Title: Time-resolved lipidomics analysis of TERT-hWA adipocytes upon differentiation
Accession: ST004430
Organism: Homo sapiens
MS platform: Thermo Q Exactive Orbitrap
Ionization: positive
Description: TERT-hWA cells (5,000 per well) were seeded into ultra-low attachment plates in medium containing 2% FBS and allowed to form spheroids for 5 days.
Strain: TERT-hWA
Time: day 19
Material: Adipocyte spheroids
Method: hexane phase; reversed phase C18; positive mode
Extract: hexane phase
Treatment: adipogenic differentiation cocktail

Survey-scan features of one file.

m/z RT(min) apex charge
469.330 32.16 1.5e5 -
385.235 32.16 7.4e4 -
325.199 32.16 6.2e4 -
258.170 32.16 5.4e4 -
363.311 32.16 5.1e4 -
322.187 32.16 4.9e4 -
476.419 32.16 4.4e4 -
291.157 32.16 4.2e4 -
546.914 32.16 3.9e4 -
350.987 32.20 1.7e5 -
587.549 32.20 1.5e5 -
465.378 32.20 5.8e4 -
606.788 32.20 5.6e4 -
278.269 32.20 5.0e4 -
385.184 32.20 4.5e4 -
594.602 32.20 4.5e4 -
343.173 32.20 4.4e4 -
567.322 32.25 1.6e5 -
286.908 32.25 1.0e5 -
295.152 32.25 7.1e4 -
670.838 32.25 6.5e4 -
421.889 32.25 5.0e4 -
272.222 32.25 4.7e4 -
369.888 32.29 1.8e5 -
348.990 32.29 1.7e5 -
284.993 32.29 1.2e5 -
267.158 32.29 1.1e5 -
384.208 32.29 1.1e5 -
628.500 32.29 8.9e4 -
297.131 32.29 6.1e4 -
368.265 32.29 4.8e4 -
389.346 32.29 4.7e4 -
305.245 32.29 4.1e4 -
886.768 32.29 4.0e4 -
546.832 32.34 1.8e5 -
349.060 32.34 1.3e5 -
271.116 32.34 1.2e5 -
548.829 32.34 1.1e5 -
513.420 32.34 7.7e4 -
258.207 32.34 4.3e4 -
615.580 32.34 4.2e4 -
385.154 32.38 7.0e4 -
352.234 32.38 4.4e4 -
410.940 32.38 4.4e4 -
614.819 32.42 1.4e5 -
420.969 32.42 1.0e5 -
641.838 32.42 9.0e4 -
646.460 32.42 5.7e4 -
349.237 32.42 4.7e4 -
307.225 32.42 4.5e4 -
267.232 32.42 4.3e4 -
336.129 32.47 1.9e5 -
437.876 32.47 1.8e5 -
505.864 32.47 1.4e5 -
253.142 32.47 9.3e4 -
560.521 32.47 7.4e4 -
341.157 32.47 7.3e4 -
462.147 32.47 6.3e4 -
738.825 32.47 5.5e4 -
699.797 32.47 4.7e4 -
262.051 32.51 1.9e5 -
682.807 32.51 1.2e5 -
602.851 32.51 1.0e5 -
352.983 32.51 8.2e4 -
777.813 32.51 5.6e4 -
311.929 32.56 2.3e5 -
256.080 32.56 5.4e4 -
402.358 32.56 5.3e4 -
485.360 32.56 4.9e4 -
663.856 32.60 2.5e5 -
799.831 32.60 2.5e5 -
697.850 32.60 2.4e5 -
896.797 32.60 2.4e5 -
765.838 32.60 2.4e5 -
558.857 32.60 2.4e5 -
257.136 32.60 2.4e5 -
612.879 32.60 2.3e5 -
365.106 32.60 2.1e5 -
626.845 32.60 2.0e5 -
680.867 32.60 2.0e5 -
964.784 32.60 1.9e5 -
694.833 32.60 1.8e5 -
651.867 32.60 1.8e5 -
901.812 32.60 1.8e5 -
719.855 32.60 1.7e5 -
315.178 32.60 1.7e5 -
787.841 32.60 1.5e5 -
401.262 32.60 1.5e5 -
269.210 32.60 1.4e5 -
277.910 32.60 1.4e5 -
1032.771 32.60 1.4e5 -
830.808 32.60 1.4e5 -
345.898 32.60 1.3e5 -
379.250 32.60 1.3e5 -
855.828 32.60 1.2e5 -
629.863 32.60 1.2e5 -
748.855 32.60 1.2e5 -
816.842 32.60 1.2e5 -
261.110 32.60 1.2e5 -
355.282 32.60 1.1e5 -
481.873 32.60 1.1e5 -
271.153 32.60 9.9e4 -
898.795 32.60 9.7e4 -
311.256 32.60 9.6e4 -
443.335 32.60 9.3e4 -
399.309 32.60 8.6e4 -
269.075 32.60 8.0e4 -
313.236 32.60 8.0e4 -
304.300 32.60 7.9e4 -
884.831 32.60 7.6e4 -
317.194 32.60 7.5e4 -
429.319 32.60 7.1e4 -
332.331 32.60 7.0e4 -
287.147 32.60 6.6e4 -
317.903 32.60 5.8e4 -
356.389 32.60 5.7e4 -
941.322 32.65 2.5e5 -
1144.783 32.65 2.5e5 -
975.315 32.65 2.4e5 2
867.818 32.65 2.1e5 -
676.857 32.65 1.9e5 -
1009.309 32.65 1.8e5 -
1043.303 32.65 1.8e5 2
457.277 32.65 1.7e5 -
1111.291 32.65 1.5e5 2
413.885 32.65 1.5e5 -
635.378 32.65 1.3e5 -
261.131 32.65 1.2e5 -
301.162 32.65 1.1e5 -
983.306 32.65 1.1e5 -
474.940 32.65 1.1e5 -
1145.284 32.65 1.1e5 -
610.915 32.65 1.1e5 -
406.953 32.65 1.0e5 -
542.928 32.65 1.0e5 -
915.318 32.65 9.9e4 -
254.187 32.65 8.8e4 -
468.891 32.65 8.1e4 -
952.817 32.65 8.1e4 -
368.425 32.65 7.8e4 -
895.827 32.65 7.6e4 -
678.902 32.65 7.5e4 -
271.190 32.65 7.0e4 -
258.131 32.65 6.3e4 -
746.888 32.65 6.1e4 -
640.834 32.69 2.4e5 -
812.832 32.69 2.3e5 -
572.847 32.69 2.2e5 -
914.814 32.69 2.1e5 -
317.115 32.69 2.1e5 -
778.838 32.69 2.1e5 2
854.813 32.69 2.1e5 -
744.844 32.69 1.9e5 2
710.851 32.69 1.9e5 2
346.010 32.69 1.9e5 -
880.819 32.69 1.8e5 2
846.826 32.69 1.8e5 -
708.821 32.69 1.6e5 -
922.801 32.69 1.6e5 -
255.978 32.69 1.4e5 -
948.808 32.69 1.4e5 -
776.807 32.69 1.3e5 -
875.809 32.69 1.3e5 -
264.928 32.69 1.2e5 -
739.835 32.69 1.2e5 1
358.251 32.69 1.1e5 -
841.815 32.69 1.1e5 -
844.793 32.69 1.1e5 -
807.822 32.69 1.1e5 -
990.788 32.69 1.1e5 -
909.802 32.69 1.0e5 -
1058.776 32.69 1.0e5 -
773.828 32.69 1.0e5 -
912.781 32.69 9.2e4 -
943.797 32.69 9.1e4 -
1126.763 32.69 8.7e4 -
1011.784 32.69 7.8e4 -
459.941 32.69 6.4e4 -
980.768 32.69 6.2e4 -
1152.772 32.69 6.1e4 -
271.033 32.74 2.2e5 -
269.198 32.74 6.0e4 -
283.213 32.74 6.0e4 -
1045.778 32.74 5.0e4 -
437.255 32.74 4.6e4 -
252.145 32.74 4.5e4 -
314.098 32.78 4.6e4 -
252.160 32.83 3.4e4 -
850.795 32.83 3.2e4 -
918.785 32.83 2.6e4 -
724.796 32.83 1.7e4 -
442.871 32.87 1.0e5 -
510.858 32.87 8.2e4 -
355.012 32.87 7.5e4 -
374.883 32.87 7.4e4 -
578.846 32.87 7.0e4 -
646.833 32.87 5.4e4 -
357.009 32.87 4.6e4 -
714.821 32.87 4.2e4 -
782.808 32.87 3.7e4 -
